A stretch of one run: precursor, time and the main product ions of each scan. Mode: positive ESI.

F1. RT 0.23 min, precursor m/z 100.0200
55.0548;3 | 56.0500;6
56.9653;7 | 58.9983;77
59.9991;4 | 77.0087;54
78.0095;3 | 82.0140;100
83.0145;5 | 95.0191;9

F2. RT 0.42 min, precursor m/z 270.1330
55.0550;12 | 69.0456;4
70.0655;29 | 81.0340;6
81.0453;5 | 83.0497;5
84.0810;48 | 101.0599;23
110.0716;25 | 121.0651;4
122.0715;24 | 126.0922;5
127.0395;4 | 130.0978;5
134.0279;5 | 134.0605;11
136.0764;5 | 140.0720;4
151.0872;10 | 152.0709;48
154.0442;5 | 166.0868;27
169.0981;13 | 170.0811;31
211.1087;13 | 252.1228;23
253.1546;22 | 270.1318;100

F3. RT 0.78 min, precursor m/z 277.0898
101.1293;5 | 174.0536;4
197.8919;20 | 215.9026;9
253.8823;21 | 277.0898;100

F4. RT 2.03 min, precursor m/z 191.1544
80.0554;3 | 133.0651;11
139.9818;3 | 146.0606;11
149.9404;3 | 163.0584;5
167.9778;5 | 191.1546;100

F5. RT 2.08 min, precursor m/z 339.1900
75.0398;4 | 115.9218;5
139.0872;6 | 184.0172;4
239.1399;23 | 339.1925;100

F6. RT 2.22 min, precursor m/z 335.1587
53.9355;5 | 84.0811;8
86.0967;15 | 101.0597;8
135.0552;8 | 235.1082;9
335.1609;100

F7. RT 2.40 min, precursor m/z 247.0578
55.0549;9 | 84.0807;11
101.0596;8 | 111.9827;7
120.0807;11 | 124.0866;13
130.0650;13 | 147.0920;14
148.1128;19 | 180.0535;9
186.1951;7 | 247.0578;100

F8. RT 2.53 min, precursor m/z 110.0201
67.0548;5 | 72.9375;3
77.9990;12 | 87.0043;100
96.0094;9

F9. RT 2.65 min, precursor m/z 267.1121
85.8754;2 | 157.0880;3
174.8992;3 | 239.1747;3
267.1134;100

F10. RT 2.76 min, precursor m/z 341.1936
65.9791;4 | 66.0305;4
70.0656;9 | 75.9276;4
84.0809;8 | 299.8954;5
341.1938;100

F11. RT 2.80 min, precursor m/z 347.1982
86.0968;11 | 121.0659;5
128.8940;6 | 180.1020;18
181.1067;6 | 243.2856;4
247.1445;11 | 347.1959;100

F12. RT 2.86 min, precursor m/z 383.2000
55.0762;38 | 70.0656;39
84.0810;48 | 86.0964;52
116.0709;46 | 120.0809;46
130.0658;45 | 139.0510;100
282.8328;48 | 307.3729;48

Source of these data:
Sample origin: Rattus norvegicus
MS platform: Q Exactive
Preparation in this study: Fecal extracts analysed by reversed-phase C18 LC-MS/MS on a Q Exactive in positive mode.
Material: feces
Treatment: prebiotic diet
Study: ONR Primary - Rat - fecal
Keywords: ONR, Stool, metabolomics, sleep, GNPS
